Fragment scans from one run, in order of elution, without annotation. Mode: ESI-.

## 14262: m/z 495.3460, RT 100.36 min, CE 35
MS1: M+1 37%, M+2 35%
mz:493.3293 ab:32
mz:489.1471 ab:17
mz:479.3038 ab:242
mz:478.3434 ab:130
mz:477.3187 ab:315
mz:476.0535 ab:79
mz:466.5147 ab:18
mz:465.1445 ab:25
mz:458.2866 ab:24
mz:452.2940 ab:16
mz:451.4348 ab:37
mz:450.5501 ab:41
mz:448.6606 ab:16
mz:437.6577 ab:37
mz:433.8360 ab:53
mz:431.1496 ab:999
mz:421.1597 ab:17
mz:405.2306 ab:26
mz:355.2191 ab:26
mz:329.3626 ab:24
mz:290.9149 ab:15
mz:240.9310 ab:72

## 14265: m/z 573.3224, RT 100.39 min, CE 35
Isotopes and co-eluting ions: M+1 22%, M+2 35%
mz:555.5168 ab:49
mz:554.3927 ab:20
mz:541.2513 ab:14
mz:529.5344 ab:80
mz:528.7264 ab:46
mz:527.2820 ab:16
mz:519.4617 ab:999
mz:511.6812 ab:14
mz:494.8503 ab:12
mz:427.8492 ab:24

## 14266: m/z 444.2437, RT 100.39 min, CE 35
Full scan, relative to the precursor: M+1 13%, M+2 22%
mz:439.3284 ab:198
mz:426.4666 ab:200
mz:425.3269 ab:400
mz:414.2455 ab:53
mz:408.4237 ab:378
mz:407.4319 ab:175
mz:400.3501 ab:370
mz:399.3314 ab:331
mz:398.0419 ab:273
mz:397.2342 ab:81
mz:389.4052 ab:405
mz:388.4390 ab:181
mz:387.3842 ab:952
mz:382.3559 ab:48
mz:381.1905 ab:63
mz:371.3233 ab:57
mz:370.4268 ab:368
mz:369.4081 ab:999
mz:357.3330 ab:49
mz:354.3450 ab:118
mz:346.0205 ab:58
mz:294.0395 ab:64

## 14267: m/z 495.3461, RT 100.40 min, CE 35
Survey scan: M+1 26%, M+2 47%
mz:480.4480 ab:29
mz:479.4145 ab:139
mz:478.3900 ab:49
mz:477.5015 ab:250
mz:476.4906 ab:78
mz:475.5229 ab:17
mz:465.7051 ab:15
mz:459.3036 ab:35
mz:457.1291 ab:49
mz:452.4040 ab:17
mz:451.4793 ab:83
mz:449.4134 ab:80
mz:447.5153 ab:21
mz:437.5130 ab:57
mz:430.9939 ab:999
mz:411.3013 ab:37
mz:379.2834 ab:15
mz:339.0178 ab:31
mz:305.0996 ab:24
mz:287.9066 ab:16
mz:271.2401 ab:38
mz:240.8555 ab:38

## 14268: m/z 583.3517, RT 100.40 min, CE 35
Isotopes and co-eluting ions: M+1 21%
mz:567.7936 ab:217
mz:566.6594 ab:204
mz:565.5374 ab:999
mz:564.7599 ab:385
mz:555.3571 ab:198
mz:551.1827 ab:137
mz:539.3691 ab:525
mz:537.0683 ab:442
mz:534.5606 ab:255
mz:529.3981 ab:310
mz:527.3528 ab:215
mz:523.5131 ab:241
mz:517.2049 ab:140
mz:489.5947 ab:244
mz:483.5272 ab:144
mz:452.4499 ab:183
mz:395.9606 ab:223
mz:375.2450 ab:128
mz:351.3467 ab:129
mz:344.8496 ab:154
mz:333.1901 ab:138
mz:190.9177 ab:191

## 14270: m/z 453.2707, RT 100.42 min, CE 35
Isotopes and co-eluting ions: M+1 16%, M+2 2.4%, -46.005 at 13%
mz:435.0528 ab:42
mz:407.3267 ab:999

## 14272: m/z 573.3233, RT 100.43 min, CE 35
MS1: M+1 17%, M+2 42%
mz:555.3906 ab:68
mz:554.5684 ab:27
mz:545.4349 ab:13
mz:529.5128 ab:101
mz:528.5859 ab:18
mz:527.2690 ab:12
mz:519.5215 ab:999
mz:517.6927 ab:16
mz:511.6704 ab:13
mz:427.4679 ab:49

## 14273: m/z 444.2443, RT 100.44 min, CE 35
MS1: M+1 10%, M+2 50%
mz:438.1456 ab:73
mz:437.2468 ab:65
mz:429.5221 ab:103
mz:426.2446 ab:229
mz:425.3838 ab:224
mz:415.9419 ab:76
mz:407.4126 ab:283
mz:400.4845 ab:82
mz:399.3841 ab:564
mz:391.3737 ab:53
mz:389.7439 ab:120
mz:388.3489 ab:258
mz:387.4682 ab:999
mz:369.4256 ab:323
mz:365.3655 ab:72
mz:356.3597 ab:51
mz:355.4243 ab:73
mz:338.3429 ab:81
mz:335.9737 ab:65
mz:277.2503 ab:123
mz:263.2322 ab:64
mz:256.9423 ab:64

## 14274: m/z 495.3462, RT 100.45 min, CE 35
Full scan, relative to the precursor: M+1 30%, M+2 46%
mz:493.2489 ab:13
mz:480.3297 ab:82
mz:479.2939 ab:108
mz:478.5631 ab:52
mz:477.4926 ab:191
mz:476.8856 ab:71
mz:468.7133 ab:16
mz:465.5505 ab:28
mz:456.7276 ab:19
mz:450.9159 ab:45
mz:449.3351 ab:41
mz:441.1517 ab:26
mz:436.4265 ab:18
mz:433.4232 ab:32
mz:431.0319 ab:999
mz:415.3837 ab:20
mz:411.2755 ab:31
mz:405.6536 ab:20
mz:384.8957 ab:17
mz:341.0533 ab:19
mz:243.0121 ab:29
mz:242.0181 ab:19

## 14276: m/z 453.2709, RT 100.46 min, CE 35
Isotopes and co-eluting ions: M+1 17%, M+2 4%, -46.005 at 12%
mz:435.1095 ab:42
mz:407.3438 ab:999

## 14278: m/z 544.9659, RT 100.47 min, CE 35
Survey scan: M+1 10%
mz:528.2249 ab:11
mz:527.4175 ab:72
mz:517.8112 ab:15
mz:516.5273 ab:20
mz:502.3547 ab:83
mz:501.3673 ab:65
mz:500.3352 ab:75
mz:499.2914 ab:33
mz:491.5881 ab:79
mz:489.4244 ab:11
mz:482.0983 ab:999
mz:481.0109 ab:118
mz:477.1072 ab:18
mz:465.3623 ab:13
mz:374.2381 ab:12

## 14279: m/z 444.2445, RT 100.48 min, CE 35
mz:439.2841 ab:86
mz:427.4330 ab:213
mz:426.3446 ab:263
mz:425.4431 ab:232
mz:415.4836 ab:152
mz:407.3086 ab:76
mz:400.3103 ab:240
mz:390.2495 ab:88
mz:389.3522 ab:332
mz:387.4075 ab:999
mz:384.7197 ab:83
mz:381.2816 ab:228
mz:369.1924 ab:331
mz:363.7446 ab:90
mz:354.2690 ab:162
mz:337.6832 ab:81
mz:336.1664 ab:131
mz:322.2493 ab:105
mz:307.2760 ab:84
mz:277.0120 ab:167
mz:248.0598 ab:100
mz:193.1221 ab:76

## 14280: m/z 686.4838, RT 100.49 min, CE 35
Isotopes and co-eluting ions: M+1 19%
mz:669.9216 ab:19
mz:668.4343 ab:31
mz:667.7437 ab:17
mz:642.4424 ab:12
mz:640.7343 ab:11
mz:640.0184 ab:21
mz:602.3002 ab:28
mz:585.2880 ab:11
mz:575.7212 ab:11
mz:495.4617 ab:11
mz:448.2736 ab:22
mz:447.1801 ab:19
mz:431.3907 ab:15
mz:424.4860 ab:71
mz:423.3274 ab:121
mz:340.1894 ab:17
mz:279.2303 ab:999
mz:255.2606 ab:341

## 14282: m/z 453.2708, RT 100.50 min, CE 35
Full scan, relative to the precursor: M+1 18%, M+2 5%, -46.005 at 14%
mz:435.0825 ab:35
mz:407.3052 ab:999

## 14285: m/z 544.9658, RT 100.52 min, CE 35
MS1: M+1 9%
mz:528.5372 ab:27
mz:527.3271 ab:120
mz:517.5410 ab:15
mz:502.3466 ab:96
mz:501.3975 ab:73
mz:500.4831 ab:55
mz:499.3848 ab:22
mz:491.5060 ab:56
mz:485.0436 ab:11
mz:482.1138 ab:999
mz:481.1098 ab:129
mz:474.2982 ab:21
mz:473.4111 ab:27
mz:471.2758 ab:14
mz:433.4024 ab:25
mz:431.9216 ab:17
mz:417.1151 ab:12
mz:413.2596 ab:10

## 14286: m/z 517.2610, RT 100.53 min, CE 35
mz:502.5142 ab:30
mz:501.2711 ab:126
mz:499.4188 ab:354
mz:489.4827 ab:43
mz:476.4134 ab:54
mz:475.4012 ab:171
mz:474.3276 ab:74
mz:473.4897 ab:227
mz:463.4416 ab:999
mz:455.7294 ab:62
mz:454.2997 ab:41
mz:445.0661 ab:62
mz:437.2225 ab:37
mz:427.2056 ab:26
mz:413.4944 ab:27
mz:379.3152 ab:29
mz:373.3212 ab:47
mz:369.7529 ab:27
mz:307.7206 ab:39
mz:265.1543 ab:64
mz:262.9643 ab:32
mz:172.0914 ab:31

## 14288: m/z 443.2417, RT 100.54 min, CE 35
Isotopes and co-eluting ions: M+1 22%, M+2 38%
mz:437.0097 ab:106
mz:425.2413 ab:341
mz:407.4848 ab:999
mz:406.1197 ab:62
mz:398.8110 ab:145
mz:397.4356 ab:83
mz:395.7318 ab:60
mz:389.3939 ab:122
mz:387.4324 ab:678
mz:381.4466 ab:252
mz:371.3633 ab:87
mz:354.8972 ab:62
mz:353.4084 ab:254
mz:347.6695 ab:68
mz:339.1885 ab:128
mz:337.2657 ab:71
mz:335.2007 ab:126
mz:313.1825 ab:70
mz:277.1169 ab:130
mz:271.0577 ab:111
mz:259.1678 ab:100
mz:253.1786 ab:91

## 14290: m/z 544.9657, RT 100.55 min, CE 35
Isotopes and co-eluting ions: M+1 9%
mz:528.3900 ab:19
mz:527.5655 ab:79
mz:521.7834 ab:11
mz:511.3012 ab:12
mz:509.5845 ab:12
mz:502.4532 ab:77
mz:501.4394 ab:102
mz:500.3091 ab:81
mz:492.0275 ab:13
mz:491.1763 ab:28
mz:485.1152 ab:12
mz:482.1799 ab:999
mz:481.3258 ab:161
mz:471.0467 ab:17
mz:434.4716 ab:11
mz:268.8715 ab:10

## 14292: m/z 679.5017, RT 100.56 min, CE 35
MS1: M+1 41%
mz:661.8156 ab:227
mz:661.0341 ab:143
mz:643.5578 ab:121
mz:636.5998 ab:59
mz:635.9023 ab:61
mz:635.2679 ab:349
mz:633.3875 ab:259
mz:629.2283 ab:64
mz:625.5346 ab:110
mz:623.8561 ab:130
mz:619.7344 ab:88
mz:617.7934 ab:153
mz:597.7141 ab:86
mz:577.5411 ab:82
mz:507.3031 ab:52
mz:499.4968 ab:127
mz:441.3937 ab:70
mz:415.4783 ab:215
mz:396.3218 ab:58
mz:349.3331 ab:88
mz:271.3152 ab:999
mz:225.2294 ab:124

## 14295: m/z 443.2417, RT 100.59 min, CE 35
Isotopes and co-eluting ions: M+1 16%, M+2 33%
mz:425.3631 ab:380
mz:423.4672 ab:108
mz:407.3919 ab:993
mz:406.2121 ab:90
mz:399.4439 ab:850
mz:398.3194 ab:195
mz:389.8037 ab:81
mz:389.1752 ab:168
mz:388.3567 ab:180
mz:387.4283 ab:999
mz:383.2884 ab:93
mz:371.2970 ab:152
mz:369.3507 ab:106
mz:357.2347 ab:171
mz:353.3950 ab:174
mz:345.2639 ab:112
mz:339.2405 ab:128
mz:335.3362 ab:162
mz:304.7794 ab:130
mz:295.1469 ab:219
mz:277.3158 ab:119
mz:259.3104 ab:138

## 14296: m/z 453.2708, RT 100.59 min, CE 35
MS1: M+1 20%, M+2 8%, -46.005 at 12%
mz:437.1122 ab:10
mz:435.6748 ab:32
mz:408.4260 ab:999
mz:407.3279 ab:112
mz:390.4688 ab:11
mz:272.2620 ab:12
mz:200.8792 ab:15

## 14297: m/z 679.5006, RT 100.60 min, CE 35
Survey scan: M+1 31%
mz:661.4296 ab:146
mz:660.5552 ab:59
mz:651.2859 ab:54
mz:643.4973 ab:38
mz:635.9870 ab:41
mz:635.1664 ab:330
mz:633.2983 ab:86
mz:617.5208 ab:95
mz:605.6456 ab:43
mz:599.1443 ab:25
mz:591.6483 ab:25
mz:571.4955 ab:24
mz:541.3813 ab:28
mz:517.7359 ab:35
mz:511.4718 ab:38
mz:423.4041 ab:32
mz:415.4200 ab:82
mz:373.2162 ab:23
mz:331.2855 ab:57
mz:271.3267 ab:999
mz:229.1399 ab:27
mz:225.2840 ab:53

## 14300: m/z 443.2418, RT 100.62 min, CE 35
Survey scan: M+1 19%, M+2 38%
mz:425.6717 ab:508
mz:424.8391 ab:342
mz:407.3933 ab:799
mz:399.3834 ab:659
mz:398.3443 ab:278
mz:397.2257 ab:137
mz:389.4298 ab:247
mz:387.3564 ab:999
mz:381.2986 ab:98
mz:375.3727 ab:82
mz:371.4111 ab:195
mz:369.2579 ab:87
mz:355.1499 ab:101
mz:353.3790 ab:619
mz:337.3186 ab:94
mz:335.0004 ab:112
mz:311.2982 ab:130
mz:293.1127 ab:83
mz:283.2939 ab:103
mz:259.2409 ab:240
mz:237.0598 ab:120
mz:179.0916 ab:112

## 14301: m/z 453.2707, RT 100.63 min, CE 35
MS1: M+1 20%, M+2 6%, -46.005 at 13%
mz:436.2932 ab:60
mz:435.3154 ab:44
mz:410.4134 ab:11
mz:408.3702 ab:999
mz:407.4964 ab:133

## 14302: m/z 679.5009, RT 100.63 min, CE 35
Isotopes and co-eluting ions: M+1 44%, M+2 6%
mz:661.3757 ab:451
mz:660.7458 ab:47
mz:643.6474 ab:132
mz:635.5385 ab:311
mz:633.0851 ab:210
mz:625.6424 ab:44
mz:617.7617 ab:40
mz:616.9564 ab:62
mz:611.6592 ab:83
mz:604.8657 ab:56
mz:601.4254 ab:50
mz:591.0590 ab:41
mz:563.2043 ab:64
mz:539.5978 ab:60
mz:481.4961 ab:36
mz:465.6657 ab:54
mz:415.3379 ab:82
mz:405.4647 ab:48
mz:395.3637 ab:59
mz:353.3690 ab:42
mz:271.2334 ab:999
mz:225.1758 ab:73

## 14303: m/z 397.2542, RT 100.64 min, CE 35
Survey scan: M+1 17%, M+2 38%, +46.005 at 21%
mz:382.2505 ab:36
mz:380.3167 ab:148
mz:379.3892 ab:999
mz:377.9236 ab:83
mz:377.2422 ab:261
mz:369.4524 ab:30
mz:361.2673 ab:153
mz:355.3062 ab:85
mz:354.3174 ab:28
mz:352.8454 ab:145
mz:347.1752 ab:61
mz:343.4125 ab:438
mz:340.0488 ab:29
mz:337.1349 ab:152
mz:335.4092 ab:321
mz:332.9882 ab:29
mz:325.2841 ab:902
mz:323.7521 ab:44
mz:315.2868 ab:29
mz:239.2031 ab:42
mz:194.9485 ab:55
mz:127.0540 ab:46

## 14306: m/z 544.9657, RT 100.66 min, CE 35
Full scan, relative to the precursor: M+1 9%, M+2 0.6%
mz:500.2728 ab:27
mz:499.2732 ab:14
mz:481.1277 ab:999

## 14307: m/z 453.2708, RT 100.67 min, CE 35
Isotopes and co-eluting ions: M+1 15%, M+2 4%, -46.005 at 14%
mz:439.3634 ab:10
mz:436.4621 ab:32
mz:431.8372 ab:13
mz:410.4385 ab:36
mz:409.1234 ab:20
mz:408.3756 ab:999
mz:407.4019 ab:387
mz:395.2641 ab:12
mz:391.7363 ab:10
mz:200.9571 ab:17

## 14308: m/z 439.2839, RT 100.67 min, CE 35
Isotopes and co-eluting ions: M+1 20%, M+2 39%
mz:431.3419 ab:66
mz:427.2359 ab:49
mz:421.4698 ab:999
mz:420.7057 ab:162
mz:418.3687 ab:65
mz:411.3297 ab:93
mz:396.8598 ab:182
mz:395.3854 ab:334
mz:394.3780 ab:53
mz:393.0559 ab:84
mz:392.2310 ab:110
mz:376.3730 ab:45
mz:371.2474 ab:59
mz:351.3192 ab:111
mz:331.0101 ab:89
mz:323.2906 ab:45
mz:296.2162 ab:67
mz:286.7410 ab:109
mz:271.1498 ab:42
mz:269.1323 ab:76
mz:245.2215 ab:77
mz:165.1823 ab:62

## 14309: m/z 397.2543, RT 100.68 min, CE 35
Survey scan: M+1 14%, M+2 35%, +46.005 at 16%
mz:382.2090 ab:86
mz:380.4139 ab:107
mz:379.2819 ab:999
mz:377.3811 ab:233
mz:375.3531 ab:101
mz:370.2422 ab:227
mz:369.3457 ab:116
mz:367.4070 ab:88
mz:361.1609 ab:182
mz:360.2861 ab:106
mz:358.9684 ab:116
mz:353.2879 ab:788
mz:351.4306 ab:326
mz:343.3133 ab:636
mz:341.2369 ab:154
mz:339.3609 ab:72
mz:311.0565 ab:111
mz:297.0285 ab:80
mz:293.3628 ab:78
mz:284.1100 ab:99
mz:251.1199 ab:94
mz:228.1126 ab:81

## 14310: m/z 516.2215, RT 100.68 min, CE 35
mz:509.5184 ab:365
mz:502.7997 ab:167
mz:501.3915 ab:186
mz:500.5369 ab:366
mz:498.7245 ab:516
mz:497.7999 ab:375
mz:495.4219 ab:167
mz:487.8141 ab:379
mz:475.2999 ab:785
mz:473.5168 ab:999
mz:472.3268 ab:934
mz:471.5029 ab:135
mz:470.2435 ab:255
mz:453.8675 ab:256
mz:413.8192 ab:181
mz:372.1163 ab:127
mz:369.3375 ab:222
mz:344.2400 ab:171
mz:334.9385 ab:153
mz:326.4061 ab:133
mz:318.3835 ab:327
mz:290.2908 ab:294

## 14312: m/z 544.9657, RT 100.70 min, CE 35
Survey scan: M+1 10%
mz:500.7000 ab:14
mz:481.0658 ab:999

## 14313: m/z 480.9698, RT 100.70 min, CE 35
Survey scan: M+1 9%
mz:465.7155 ab:21
mz:463.3362 ab:131
mz:462.4224 ab:33
mz:449.2003 ab:73
mz:437.4354 ab:63
mz:435.3994 ab:65
mz:434.5209 ab:109
mz:412.0125 ab:16
mz:409.4825 ab:19
mz:399.0714 ab:21
mz:394.6808 ab:12
mz:381.2007 ab:25
mz:331.0977 ab:750
mz:293.1196 ab:14
mz:282.0873 ab:29
mz:281.0948 ab:999
mz:255.7895 ab:26
mz:231.0306 ab:84
mz:229.1699 ab:35
mz:218.9877 ab:343
mz:194.9160 ab:31
mz:168.9455 ab:356

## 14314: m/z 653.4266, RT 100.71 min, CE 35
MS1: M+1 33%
mz:638.5960 ab:135
mz:637.4204 ab:554
mz:635.4803 ab:590
mz:619.2775 ab:114
mz:617.4342 ab:117
mz:609.3677 ab:310
mz:607.4845 ab:527
mz:599.4728 ab:999
mz:597.4949 ab:913
mz:592.9502 ab:114
mz:545.6190 ab:87
mz:523.5319 ab:130
mz:507.5016 ab:174
mz:483.2377 ab:136
mz:470.3559 ab:89
mz:455.0546 ab:236
mz:445.5284 ab:110
mz:399.1597 ab:154
mz:388.4003 ab:272
mz:387.4503 ab:188
mz:335.2232 ab:193
mz:333.2964 ab:111

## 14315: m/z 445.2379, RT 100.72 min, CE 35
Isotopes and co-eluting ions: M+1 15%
mz:443.2147 ab:67
mz:440.3307 ab:60
mz:439.2313 ab:60
mz:426.9760 ab:230
mz:417.4031 ab:113
mz:413.1817 ab:58
mz:407.2880 ab:241
mz:403.2979 ab:90
mz:401.4371 ab:305
mz:400.6680 ab:148
mz:399.0835 ab:60
mz:390.7895 ab:92
mz:389.4134 ab:160
mz:388.4633 ab:70
mz:386.3410 ab:62
mz:381.0260 ab:999
mz:368.3503 ab:54
mz:317.2388 ab:64
mz:277.1223 ab:58
mz:229.1674 ab:56
mz:225.2473 ab:93
mz:193.0774 ab:71

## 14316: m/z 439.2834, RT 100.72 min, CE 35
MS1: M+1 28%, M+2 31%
mz:421.3606 ab:999
mz:420.4075 ab:125
mz:411.3807 ab:93
mz:410.4452 ab:104
mz:409.3826 ab:62
mz:403.3639 ab:128
mz:397.3201 ab:49
mz:395.1111 ab:255
mz:393.3262 ab:71
mz:379.3562 ab:35
mz:377.3286 ab:106
mz:376.3548 ab:44
mz:367.3202 ab:149
mz:365.4488 ab:52
mz:355.3916 ab:75
mz:351.4273 ab:37
mz:331.0417 ab:87
mz:325.2734 ab:99
mz:270.9094 ab:52
mz:254.3044 ab:44
mz:229.2257 ab:53
mz:212.8800 ab:85

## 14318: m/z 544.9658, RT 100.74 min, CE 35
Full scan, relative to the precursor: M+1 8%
mz:500.4391 ab:12
mz:481.1022 ab:999

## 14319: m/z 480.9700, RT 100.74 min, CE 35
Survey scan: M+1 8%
mz:463.4635 ab:69
mz:462.4602 ab:28
mz:453.3896 ab:13
mz:449.4635 ab:36
mz:435.3501 ab:32
mz:434.2151 ab:121
mz:423.2387 ab:12
mz:419.3081 ab:19
mz:413.6665 ab:21
mz:408.0455 ab:14
mz:391.2509 ab:12
mz:383.0570 ab:11
mz:332.2295 ab:19
mz:331.1012 ab:772
mz:281.9968 ab:37
mz:281.0105 ab:999
mz:268.9936 ab:13
mz:231.0368 ab:45
mz:218.9943 ab:222
mz:194.1334 ab:13
mz:169.0269 ab:348

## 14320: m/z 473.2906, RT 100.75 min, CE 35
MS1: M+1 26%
mz:455.5075 ab:27
mz:442.4568 ab:28
mz:441.3593 ab:999
mz:429.4445 ab:104
mz:397.3538 ab:10
mz:373.3618 ab:199
mz:297.3250 ab:25
mz:193.0537 ab:18
mz:174.9651 ab:307
mz:160.0108 ab:76

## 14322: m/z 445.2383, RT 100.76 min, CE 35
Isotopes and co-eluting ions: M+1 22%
mz:439.4812 ab:42
mz:437.3233 ab:67
mz:428.7138 ab:29
mz:427.4621 ab:217
mz:426.7947 ab:73
mz:417.3981 ab:39
mz:409.2167 ab:223
mz:407.3253 ab:125
mz:401.2248 ab:223
mz:399.1181 ab:98
mz:389.4688 ab:132
mz:387.2906 ab:75
mz:385.3141 ab:38
mz:381.0917 ab:999
mz:357.0629 ab:33
mz:355.3788 ab:35
mz:347.1948 ab:42
mz:280.2870 ab:53
mz:271.2013 ab:137
mz:246.7814 ab:35
mz:202.9644 ab:31
mz:175.0905 ab:42

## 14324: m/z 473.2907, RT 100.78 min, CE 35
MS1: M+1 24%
mz:455.4812 ab:29
mz:442.3804 ab:19
mz:441.3912 ab:999
mz:429.4099 ab:160
mz:397.4312 ab:12
mz:373.3844 ab:190
mz:297.3620 ab:33
mz:192.9034 ab:16
mz:174.9669 ab:273
mz:159.9518 ab:92

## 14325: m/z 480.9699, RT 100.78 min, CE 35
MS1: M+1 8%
mz:480.9729 ab:51
mz:465.3106 ab:15
mz:463.4972 ab:103
mz:462.7247 ab:60
mz:449.4371 ab:41
mz:437.2417 ab:23
mz:435.3146 ab:27
mz:434.4943 ab:246
mz:409.0351 ab:39
mz:400.4787 ab:13
mz:353.6662 ab:18
mz:342.3815 ab:13
mz:331.0372 ab:826
mz:329.1403 ab:19
mz:281.9612 ab:31
mz:281.0920 ab:999
mz:269.0202 ab:47
mz:230.9281 ab:48
mz:219.0424 ab:258
mz:201.2032 ab:17
mz:170.1036 ab:19
mz:168.9388 ab:396

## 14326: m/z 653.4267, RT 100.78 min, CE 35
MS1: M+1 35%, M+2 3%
mz:638.5485 ab:107
mz:637.4130 ab:535
mz:635.5118 ab:400
mz:619.3821 ab:57
mz:617.3996 ab:131
mz:609.7446 ab:59
mz:609.0711 ab:301
mz:607.3184 ab:703
mz:599.3132 ab:999
mz:597.4445 ab:896
mz:593.6827 ab:119
mz:591.6797 ab:88
mz:581.3416 ab:63
mz:575.3165 ab:90
mz:523.5170 ab:58
mz:508.5183 ab:94
mz:507.0324 ab:55
mz:486.6875 ab:64
mz:391.2211 ab:176
mz:388.3768 ab:133
mz:355.6659 ab:65
mz:341.1517 ab:59

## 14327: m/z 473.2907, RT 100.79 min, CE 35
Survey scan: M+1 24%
mz:455.3702 ab:16
mz:442.3998 ab:303
mz:441.3709 ab:999
mz:430.4357 ab:62
mz:429.4850 ab:163
mz:374.4230 ab:46
mz:373.3852 ab:158
mz:193.0640 ab:23
mz:176.1090 ab:32
mz:174.9920 ab:322
mz:159.9683 ab:81

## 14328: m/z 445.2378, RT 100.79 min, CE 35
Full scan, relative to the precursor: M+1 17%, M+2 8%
mz:439.2603 ab:66
mz:427.3589 ab:62
mz:426.3219 ab:101
mz:417.3130 ab:104
mz:416.0676 ab:86
mz:409.4282 ab:53
mz:408.8264 ab:37
mz:407.3251 ab:71
mz:401.1281 ab:126
mz:400.0359 ab:68
mz:398.9181 ab:30
mz:390.4523 ab:30
mz:389.4646 ab:48
mz:383.2962 ab:130
mz:381.1394 ab:999
mz:373.7021 ab:37
mz:372.9207 ab:68
mz:357.3068 ab:32
mz:353.7584 ab:61
mz:328.1655 ab:37
mz:281.3450 ab:57
mz:261.1207 ab:34

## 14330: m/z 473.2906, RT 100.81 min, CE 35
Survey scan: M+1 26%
mz:455.2895 ab:18
mz:442.4080 ab:25
mz:441.3800 ab:999
mz:429.4447 ab:210
mz:373.4594 ab:171
mz:297.3268 ab:22
mz:193.0219 ab:23
mz:174.9918 ab:275
mz:160.0550 ab:72

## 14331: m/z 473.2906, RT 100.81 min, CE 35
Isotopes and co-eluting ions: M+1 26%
mz:455.4071 ab:18
mz:442.3936 ab:323
mz:441.3956 ab:999
mz:430.4914 ab:73
mz:429.4419 ab:196
mz:373.3911 ab:167
mz:192.9851 ab:22
mz:176.0190 ab:32
mz:174.9778 ab:322
mz:159.9504 ab:78

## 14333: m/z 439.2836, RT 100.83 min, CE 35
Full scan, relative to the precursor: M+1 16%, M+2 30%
mz:433.3890 ab:48
mz:432.3410 ab:76
mz:421.4951 ab:999
mz:420.3414 ab:275
mz:410.4727 ab:158
mz:409.4027 ab:41
mz:403.1271 ab:272
mz:397.4570 ab:318
mz:396.2346 ab:53
mz:395.4276 ab:717
mz:387.3414 ab:61
mz:385.1735 ab:263
mz:377.3546 ab:395
mz:353.4132 ab:67
mz:343.2734 ab:73
mz:340.1335 ab:154
mz:323.3360 ab:207
mz:299.3251 ab:110
mz:278.1146 ab:115
mz:273.2889 ab:149
mz:267.1519 ab:44
mz:240.2727 ab:55

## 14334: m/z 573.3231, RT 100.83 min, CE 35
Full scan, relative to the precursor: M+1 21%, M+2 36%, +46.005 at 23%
mz:555.6096 ab:46
mz:554.5560 ab:16
mz:529.2818 ab:77
mz:528.3243 ab:19
mz:525.3367 ab:19
mz:520.1163 ab:12
mz:519.4339 ab:999
mz:443.1177 ab:12

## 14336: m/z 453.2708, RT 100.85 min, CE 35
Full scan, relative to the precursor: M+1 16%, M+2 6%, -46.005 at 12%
mz:435.0614 ab:40
mz:407.3728 ab:999

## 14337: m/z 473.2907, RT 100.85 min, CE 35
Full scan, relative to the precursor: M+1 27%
mz:455.3955 ab:19
mz:442.3795 ab:314
mz:441.3987 ab:999
mz:430.4549 ab:90
mz:429.4644 ab:280
mz:373.4101 ab:185
mz:193.0716 ab:19
mz:176.0652 ab:31
mz:174.9648 ab:311
mz:160.0089 ab:73

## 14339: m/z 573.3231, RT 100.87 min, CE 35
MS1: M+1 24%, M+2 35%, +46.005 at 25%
mz:555.5244 ab:27
mz:537.4155 ab:17
mz:529.2545 ab:97
mz:519.5381 ab:999
mz:421.1990 ab:10
mz:419.4706 ab:10
mz:303.1515 ab:11

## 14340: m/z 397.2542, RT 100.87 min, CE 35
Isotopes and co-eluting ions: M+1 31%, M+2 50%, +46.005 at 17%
mz:380.1240 ab:78
mz:379.3347 ab:999
mz:377.4526 ab:825
mz:375.2323 ab:169
mz:369.1270 ab:442
mz:361.4383 ab:90
mz:354.3285 ab:83
mz:353.3543 ab:740
mz:351.4118 ab:789
mz:343.2705 ab:816
mz:341.2764 ab:299
mz:339.3114 ab:143
mz:337.0085 ab:68
mz:329.3240 ab:180
mz:327.2366 ab:89
mz:325.3277 ab:608
mz:322.8778 ab:90
mz:250.9885 ab:192
mz:215.2422 ab:96
mz:203.2251 ab:84
mz:195.1951 ab:99
mz:169.8823 ab:91

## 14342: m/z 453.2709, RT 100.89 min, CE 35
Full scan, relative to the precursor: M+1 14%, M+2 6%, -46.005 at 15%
mz:435.1616 ab:44
mz:407.3433 ab:999

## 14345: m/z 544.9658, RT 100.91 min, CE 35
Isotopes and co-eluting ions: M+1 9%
mz:528.7730 ab:23
mz:528.1727 ab:59
mz:527.2159 ab:98
mz:525.2090 ab:14
mz:517.2215 ab:26
mz:503.2910 ab:23
mz:502.3001 ab:93
mz:501.2963 ab:265
mz:500.4412 ab:92
mz:499.7673 ab:69
mz:491.4526 ab:92
mz:482.1701 ab:999
mz:481.1096 ab:96
mz:473.4852 ab:38
mz:433.4312 ab:24
mz:431.2268 ab:15
mz:419.1099 ab:16
mz:416.3657 ab:44
mz:391.4713 ab:23
mz:377.2602 ab:19
mz:361.1975 ab:20
mz:304.2858 ab:14

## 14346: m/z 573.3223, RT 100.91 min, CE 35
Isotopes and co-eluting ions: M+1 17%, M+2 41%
mz:555.6268 ab:40
mz:554.5159 ab:28
mz:545.1267 ab:11
mz:529.5607 ab:14
mz:528.8862 ab:42
mz:519.5413 ab:999
mz:518.8928 ab:55
mz:517.3986 ab:13
mz:513.5555 ab:15
mz:499.4230 ab:12
mz:463.1562 ab:11

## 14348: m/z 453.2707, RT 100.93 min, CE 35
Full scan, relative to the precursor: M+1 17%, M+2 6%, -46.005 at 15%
mz:435.0389 ab:50
mz:407.3731 ab:999

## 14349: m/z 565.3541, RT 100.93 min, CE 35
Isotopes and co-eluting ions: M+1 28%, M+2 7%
mz:547.4156 ab:999
mz:530.3300 ab:112
mz:523.1022 ab:155
mz:521.4372 ab:534
mz:520.3470 ab:95
mz:519.3318 ab:409
mz:513.7905 ab:78
mz:505.5184 ab:293
mz:503.8570 ab:198
mz:465.2546 ab:184
mz:433.1009 ab:101
mz:421.2696 ab:449
mz:393.6761 ab:125
mz:367.4471 ab:130
mz:353.4147 ab:78
mz:351.3245 ab:198
mz:313.3253 ab:162
mz:281.3405 ab:95
mz:271.1842 ab:274
mz:270.2435 ab:397
mz:269.1171 ab:662
mz:227.1419 ab:89

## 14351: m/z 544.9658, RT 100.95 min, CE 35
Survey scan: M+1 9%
mz:528.4316 ab:17
mz:527.5319 ab:233
mz:511.5285 ab:23
mz:510.1370 ab:22
mz:507.3039 ab:21
mz:502.3552 ab:96
mz:501.3407 ab:131
mz:500.3300 ab:65
mz:499.6653 ab:19
mz:491.3194 ab:61
mz:482.1749 ab:999
mz:480.9620 ab:98
mz:471.1046 ab:19
mz:460.4153 ab:23
mz:437.1419 ab:20
mz:393.1534 ab:12
mz:377.2373 ab:13
mz:341.3058 ab:32

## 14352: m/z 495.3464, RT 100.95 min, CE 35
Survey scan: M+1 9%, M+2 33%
mz:481.2974 ab:89
mz:480.4694 ab:419
mz:479.3990 ab:159
mz:478.3936 ab:109
mz:477.4859 ab:390
mz:476.3538 ab:39
mz:467.5369 ab:71
mz:459.4794 ab:37
mz:458.4867 ab:29
mz:451.4665 ab:155
mz:450.7731 ab:91
mz:449.1454 ab:42
mz:441.2669 ab:37
mz:431.0665 ab:999
mz:423.3536 ab:32
mz:383.3454 ab:28
mz:369.1490 ab:37
mz:367.3097 ab:42
mz:328.2159 ab:31
mz:323.3183 ab:53
mz:275.1982 ab:30
mz:265.1279 ab:27

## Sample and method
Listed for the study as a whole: Petroselinum crispum, blank sample
Acquired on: LTQ-FT (Thermo Fisher Scientific)
Sample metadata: tissue: root; treatment: cultivation shelf grown, 15N labeled; organism: Petroselinum crispum
Project: LC-MS analysis of parsley
